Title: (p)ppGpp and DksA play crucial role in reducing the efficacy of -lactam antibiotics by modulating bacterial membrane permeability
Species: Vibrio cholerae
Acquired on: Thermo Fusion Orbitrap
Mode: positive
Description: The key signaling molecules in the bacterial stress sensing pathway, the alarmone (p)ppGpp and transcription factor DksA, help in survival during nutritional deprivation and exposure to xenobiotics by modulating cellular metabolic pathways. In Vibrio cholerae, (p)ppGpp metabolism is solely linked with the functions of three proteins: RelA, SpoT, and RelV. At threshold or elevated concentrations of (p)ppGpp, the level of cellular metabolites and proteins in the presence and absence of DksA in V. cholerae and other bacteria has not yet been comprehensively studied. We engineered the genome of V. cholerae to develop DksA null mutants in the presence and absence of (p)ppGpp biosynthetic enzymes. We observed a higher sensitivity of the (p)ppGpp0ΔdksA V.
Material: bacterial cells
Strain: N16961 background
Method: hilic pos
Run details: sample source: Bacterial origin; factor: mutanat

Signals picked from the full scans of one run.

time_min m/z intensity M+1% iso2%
2.84 349.1970 1.1e4 - -
2.84 528.1936 9.5e3 - -
2.84 334.7644 8.5e3 - -
2.84 503.8794 8.2e3 - -
2.84 335.1579 7.9e3 - -
2.84 526.9038 7.4e3 - -
2.84 469.9342 6.4e3 - -
2.87 328.2230 3.9e4 20 -
2.87 162.0583 3.1e4 - -
2.87 320.1453 2.6e4 - -
2.87 392.2180 2.5e4 - -
2.87 557.8432 1.3e4 - -
2.87 633.7730 1.2e4 - -
2.87 630.3819 1.1e4 - -
2.87 707.7056 8.9e3 - -
2.87 709.7028 8.4e3 - -
2.87 356.1583 8.4e3 - -
2.87 691.7317 4.6e3 - -
2.90 387.1510 7.5e4 - -
2.90 166.0724 2.5e4 - -
2.90 397.1847 2.0e4 - -
2.90 189.0734 1.8e4 - -
2.90 275.0750 1.7e4 - -
2.90 226.0822 1.7e4 - -
2.90 205.0474 1.6e4 - -
2.90 122.9246 9.7e3 - -
2.90 318.1911 9.4e3 - -
2.90 819.7110 7.1e3 - -
2.90 334.3034 5.6e3 - -
2.93 389.2395 4.1e4 - -
2.93 296.0299 2.5e4 - -
2.93 342.1427 1.6e4 - -
2.93 84.0809 7.9e3 - -
2.93 175.1329 5.0e3 - -
2.93 381.2173 5.0e3 - -
2.96 304.1867 7.2e4 - -
2.96 231.1704 6.6e4 - -
2.96 399.2603 4.9e4 - -
2.96 364.1868 3.5e4 - -
2.96 314.1810 3.1e4 - -
2.96 364.1364 2.4e4 - -
2.96 335.1105 2.2e4 - -
2.96 386.2649 1.9e4 - -
2.96 439.2916 1.8e4 - -
2.96 444.2820 1.2e4 - -
2.96 413.2760 1.1e4 - -
2.96 203.1027 9.0e3 - -
2.99 429.2709 7.1e4 - -
2.99 203.1391 6.9e4 - -
2.99 446.2609 6.7e4 - -
2.99 247.0579 5.8e4 - -
2.99 457.2480 5.4e4 22 -
2.99 121.0397 5.3e4 - -
2.99 320.1816 5.0e4 - -
2.99 291.0842 5.0e4 - -
2.99 460.2768 4.8e4 - -
2.99 316.1868 4.5e4 - -
2.99 274.1762 4.5e4 - -
2.99 334.1973 4.1e4 - -
2.99 456.2817 4.1e4 - -
2.99 328.1270 3.8e4 - -
2.99 416.2506 2.7e4 - -
2.99 415.2551 2.6e4 - -
2.99 486.2922 2.5e4 - -
2.99 375.2239 2.5e4 - -
2.99 150.1126 2.3e4 - -
2.99 254.9668 2.2e4 - -
2.99 294.1447 2.1e4 - -
2.99 385.2447 2.1e4 - -
2.99 542.3547 2.0e4 - -
2.99 490.2869 1.7e4 - -
2.99 490.2650 1.7e4 - -
2.99 430.2662 1.6e4 - -
2.99 500.3078 1.6e4 - -
2.99 419.2501 1.5e4 - -
2.99 470.2973 1.4e4 - -
2.99 201.1234 1.4e4 - -
2.99 520.2765 1.3e4 - -
2.99 354.1426 1.2e4 - -
2.99 401.2396 1.0e4 - -
2.99 215.1391 1.0e4 - -
2.99 132.1020 5.0e3 - -
3.02 298.1164 7.2e4 - -
3.02 425.2759 6.5e4 21 -
3.02 361.2083 6.2e4 - -
3.02 330.2024 5.8e4 - -
3.02 394.2313 5.2e4 - -
3.02 331.1977 5.2e4 - -
3.02 281.1472 4.9e4 - -
3.02 402.2345 4.9e4 - -
3.02 231.1340 4.8e4 - -
3.02 189.1234 4.6e4 - -
3.02 459.2814 3.9e4 - -
3.02 242.2843 3.7e4 21 -
3.02 567.2773 3.2e4 - -
3.02 284.1007 3.1e4 - -
3.02 347.1926 3.1e4 28 -
3.02 314.1113 2.9e4 - -
3.02 317.1821 2.9e4 - -
3.02 517.2981 2.3e4 - -
3.02 316.1756 1.8e4 - -
3.02 271.1653 1.7e4 - -
3.02 530.3186 1.6e4 - -
3.02 391.2187 1.6e4 - -
3.02 516.3029 1.4e4 - -
3.02 280.1292 1.2e4 - -
3.02 408.1250 1.1e4 - -
3.02 463.2319 8.9e3 - -
3.02 116.0529 6.7e3 - -
3.02 497.2371 5.9e3 - -
3.02 905.6803 5.0e3 - -
3.05 130.0500 5.5e4 - -
3.05 211.0689 5.2e4 - -
3.05 417.3072 4.1e4 - -
3.05 394.1974 3.0e4 - -
3.05 306.1660 2.5e4 - -
3.05 143.1179 2.4e4 - -
3.05 303.1663 2.3e4 - -
3.05 575.3189 2.0e4 - -
3.05 217.1183 1.9e4 - -
3.05 243.1340 1.7e4 - -
3.05 502.2873 1.7e4 - -
3.05 336.0711 1.6e4 - -
3.05 473.2970 1.5e4 - -
3.05 446.2385 1.5e4 - -
3.05 372.1321 1.4e4 - -
3.05 129.0660 1.3e4 - -
3.05 408.2130 1.3e4 - -
3.05 576.3237 1.2e4 - -
3.05 768.5382 1.2e4 - -
3.05 228.0979 9.9e3 - -
3.05 695.5065 9.0e3 - -
3.05 445.2659 8.9e3 - -
3.05 238.9929 8.3e3 - -
3.05 564.3379 8.0e3 - -
3.05 171.0765 8.0e3 - -
3.05 116.0707 7.9e3 - -
3.05 469.3385 6.8e3 - -
3.05 255.0742 6.1e3 - -
3.08 396.1897 5.6e4 - -
3.08 360.2130 4.7e4 - -
3.08 416.2868 4.3e4 - -
3.08 598.4177 3.2e4 38 -
3.08 127.0728 2.2e4 - -
3.08 373.2454 1.5e4 - -
3.08 113.0477 1.1e4 - -
3.08 818.3595 1.1e4 - -
3.08 247.0938 1.1e4 - -
3.08 711.5018 1.0e4 - -
3.08 413.2172 1.0e4 - -
3.08 597.4336 9.9e3 - -
3.08 293.1531 8.4e3 - -
3.08 587.3404 8.2e3 - -
3.08 322.2590 7.0e3 - -
3.08 298.0969 6.9e3 - -
3.11 377.1456 7.2e4 25 -
3.11 558.3135 3.4e4 - -
3.11 374.2286 3.2e4 - -
3.11 134.0326 2.2e4 - -
3.11 433.2418 1.5e4 - -
3.11 663.4537 1.4e4 52 -
3.11 224.0909 1.4e4 - -
3.11 415.1015 1.3e4 - -
3.11 139.9147 1.3e4 - -
3.11 777.8522 1.2e4 - -
3.11 286.1761 1.0e4 - -
3.11 448.2542 8.9e3 - -
3.11 758.2214 8.7e3 - -
3.11 398.2651 8.7e3 - -
3.11 244.7869 8.6e3 - -
3.11 282.2216 8.3e3 - -
3.11 246.7841 8.3e3 - -
3.11 170.1036 7.7e3 - -
3.11 381.2174 6.8e3 - -
3.11 550.6286 5.8e3 - -
3.11 169.1335 5.8e3 - -
3.11 282.2792 4.8e3 - -
3.14 453.3436 6.7e4 62 -
3.14 339.1412 3.7e4 16 -
3.14 507.3153 3.4e4 21 -
3.14 228.2322 2.0e4 - -
3.14 472.3215 1.5e4 - -
3.14 242.1387 1.2e4 - -
3.14 509.2354 1.0e4 - -
3.14 293.2436 1.0e4 - -
3.14 95.0241 9.2e3 - -
3.14 502.2436 6.7e3 - -
3.14 116.8910 5.6e3 - -
3.14 468.5818 5.4e3 - -
3.17 334.2741 5.6e4 - -
3.17 186.2216 5.5e4 - -
3.17 523.2893 4.7e4 28 -
3.17 418.0872 2.8e4 - -
3.17 543.3866 2.8e4 24 -
3.17 420.9298 1.9e4 - -
3.17 530.8388 1.8e4 - -
3.17 528.8418 1.7e4 - -
3.17 512.8677 1.6e4 - -
3.17 395.1535 1.3e4 - -
3.17 530.3910 1.1e4 - -
3.17 260.1857 1.0e4 - -
3.17 456.9064 9.9e3 - -
3.17 225.1962 9.2e3 - -
3.17 262.1802 8.5e3 - -
3.17 604.7713 7.5e3 - -
3.17 556.2753 6.7e3 - -
3.17 532.8363 6.0e3 - -
3.17 541.3482 5.1e3 - -
3.20 407.9954 2.3e4 - -
3.20 514.8649 1.7e4 - -
3.20 445.9513 1.5e4 - -
3.20 402.1134 1.2e4 - -
3.20 780.9481 9.5e3 - -
3.20 218.2115 8.8e3 - -
3.20 438.9351 7.8e3 - -
3.20 516.8622 7.5e3 - -
3.20 255.2431 6.8e3 - -
3.23 378.1156 1.5e4 - -
3.23 196.1696 1.1e4 - -
3.23 302.2325 9.7e3 - -
3.23 750.0083 6.2e3 - -
3.25 325.1255 2.3e4 - -
3.25 392.0215 1.1e4 - -
3.28 421.3186 1.1e4 - -
3.28 312.7508 8.7e3 - -
3.28 452.3219 5.3e3 - -
3.31 722.9896 5.9e4 24 -
3.31 707.0156 4.0e4 - -
3.31 306.0316 1.7e4 - -
3.31 685.2035 7.4e3 - -
3.31 269.1421 6.2e3 - -
3.34 243.1828 4.7e4 45 -
3.34 200.1645 2.2e4 - -
3.34 224.0777 1.8e4 - -
3.34 725.9901 1.4e4 - -
3.34 977.0940 1.2e4 - -
3.34 903.1614 1.1e4 - -
3.34 691.0417 8.8e3 - -
3.34 384.9717 7.2e3 - -
3.34 202.1076 6.0e3 - -
3.34 293.0742 5.2e3 - -
3.34 496.8935 4.8e3 - -
3.37 220.1179 5.9e4 - -
3.37 485.3584 5.0e4 29 -
3.37 651.0546 4.2e4 - -
3.37 633.0832 4.0e4 - -
3.37 382.9738 4.0e4 - -
3.37 329.0258 3.4e4 12 -
3.37 709.0126 3.0e4 31 29
3.37 471.3177 2.1e4 - -
3.37 635.0801 1.6e4 - -
3.37 156.1383 1.3e4 - -
3.37 202.0097 8.5e3 - -
3.37 292.2200 8.5e3 - -
3.37 872.8517 7.4e3 - -
3.37 253.0567 7.0e3 - -
3.37 436.2540 6.4e3 - -
3.37 554.1671 5.6e3 - -
3.37 493.2995 5.5e3 - -
3.37 362.9738 5.5e3 - -
3.37 215.1253 5.5e3 - -
3.37 498.8907 5.4e3 - -
3.37 298.2067 5.2e3 - -
3.40 74.0602 4.6e4 - -
3.40 284.0988 2.9e4 - -
3.40 154.1590 2.4e4 - -
3.40 202.2060 2.1e4 - -
3.40 991.0706 1.9e4 - -
3.40 385.2738 1.6e4 - -
3.40 993.0679 1.4e4 48 -
3.40 975.0967 1.4e4 - -
3.40 239.1754 1.4e4 - -
3.40 496.1786 1.3e4 - -
3.40 258.1699 1.2e4 - -
3.40 199.1565 1.1e4 - -
3.40 205.1877 9.2e3 - -
3.40 839.2882 8.0e3 - -
3.40 856.8778 7.9e3 - -
3.40 497.2355 7.8e3 - -
3.40 310.0395 6.9e3 - -
3.40 306.9764 6.9e3 - -
3.40 323.2986 6.3e3 - -
3.40 359.9835 6.1e3 - -
3.43 202.9463 3.3e4 - -
3.43 201.4184 3.3e4 - -
3.43 359.2287 3.0e4 - -
3.43 202.0114 1.6e4 - -
3.43 798.9195 1.5e4 - -
3.43 137.4731 1.4e4 - -
3.43 136.6206 1.3e4 - -
3.43 782.9454 1.3e4 - -
3.43 509.2736 1.2e4 - -
3.43 305.6194 1.1e4 - -
3.43 402.9584 1.1e4 - -
3.43 137.0293 1.1e4 - -
3.43 308.4784 1.1e4 - -
3.43 270.2648 1.0e4 - -
3.43 267.9193 8.9e3 - -
3.43 269.1428 8.6e3 - -
3.43 255.0723 7.6e3 - -
3.43 366.0059 7.4e3 - -
3.43 617.1093 6.4e3 - -
3.43 784.9425 6.1e3 - -
3.43 854.8819 5.5e3 - -
3.46 724.9867 5.2e4 - -
3.46 901.1640 2.5e4 - -
3.46 366.9998 2.2e4 - -
3.46 650.0608 2.1e4 - -
3.46 390.1620 1.8e4 - -
3.46 355.1724 1.7e4 - -
3.46 726.9841 1.7e4 - -
3.46 137.0658 1.6e4 - -
3.46 796.9221 1.2e4 - -
3.46 566.9223 1.1e4 - -
3.46 584.9330 1.1e4 - -
3.46 312.1304 1.0e4 - -
3.46 307.1104 7.5e3 - -
3.46 653.0524 7.1e3 - -
3.46 858.8756 6.4e3 - -
3.46 383.9772 5.2e3 - -
3.46 216.1595 5.1e3 - -
3.49 919.1354 3.6e4 - -
3.49 578.1261 1.6e4 - -
3.49 598.1102 1.5e4 - -
3.49 355.2101 1.3e4 71 -
3.49 634.0866 1.1e4 - -
3.49 282.0833 8.9e3 - -
3.49 198.1853 8.7e3 - -
3.49 304.0444 8.2e3 - -
3.49 139.0462 7.6e3 - -
3.49 262.0336 7.1e3 - -
3.49 334.3033 6.9e3 - -
3.49 800.9173 6.5e3 - -
3.49 293.1748 6.4e3 - -
3.49 280.1624 5.9e3 - -
3.52 246.2427 6.9e4 14 -
3.52 384.7720 4.0e4 - -
3.52 346.2223 2.6e4 - -
3.52 918.1408 2.5e4 - -
3.52 313.1253 2.4e4 - -
3.52 676.0760 1.1e4 - -
3.52 995.0652 6.9e3 - -
3.55 204.1874 6.7e4 8 -
3.55 266.0884 2.5e4 - -
3.55 635.0629 1.3e4 - -
3.55 119.0353 1.2e4 - -
3.55 137.0649 8.5e3 - -
3.55 310.0510 8.3e3 - -
3.55 279.1372 7.9e3 - -
3.55 367.0561 6.0e3 - -
3.55 604.1514 5.0e3 - -
3.55 303.0937 4.9e3 - -
3.58 308.0411 6.3e4 - -
3.58 202.1436 2.9e4 - -
3.58 535.1531 2.8e4 - -
3.58 920.1381 1.4e4 - -
3.58 902.1666 1.0e4 - -
3.58 203.0856 8.2e3 - -
3.60 270.0853 6.6e4 10 -
3.60 121.0860 4.0e4 - -
3.60 202.2068 3.5e4 - -
3.60 322.0547 2.7e4 - -
3.60 614.0843 2.5e4 - -
3.60 591.1194 2.4e4 - -
3.60 202.3480 2.0e4 - -
3.60 590.1357 1.7e4 - -
3.60 615.0782 1.6e4 - -
3.60 534.1689 1.3e4 - -
3.60 289.0544 1.2e4 - -
3.60 574.1406 1.1e4 - -
3.60 843.2048 1.0e4 - -
3.60 581.1326 9.2e3 - -
3.60 620.3997 9.1e3 - -
3.60 170.0964 6.2e3 - -
3.60 85.0649 5.4e3 - -
3.60 309.2466 5.0e3 - -
3.63 917.1378 6.9e4 - -
3.63 102.0914 5.5e4 - -
3.63 597.1065 5.1e4 - -
3.63 323.0388 4.6e4 19 14
3.63 158.1539 4.0e4 - -
3.63 573.1089 2.9e4 22 -
3.63 553.1636 2.7e4 - -
3.63 651.0364 1.9e4 - -
3.63 881.1611 1.4e4 - -
3.63 137.0266 1.4e4 - -
3.63 485.2576 1.3e4 - -
3.63 865.1870 1.2e4 - -
3.63 306.9797 9.0e3 - -
3.63 269.0332 7.4e3 - -
3.63 451.1433 7.1e3 - -
3.63 760.9455 6.9e3 - -
3.63 137.0630 6.8e3 - -
3.63 617.1959 6.4e3 - -
3.63 136.9510 5.9e3 - -
3.63 199.2057 5.1e3 - -
3.63 294.1564 5.0e3 - -
3.63 84.0809 4.5e3 - -
3.66 203.1772 6.7e4 14 -
3.66 800.1063 3.2e4 26 56
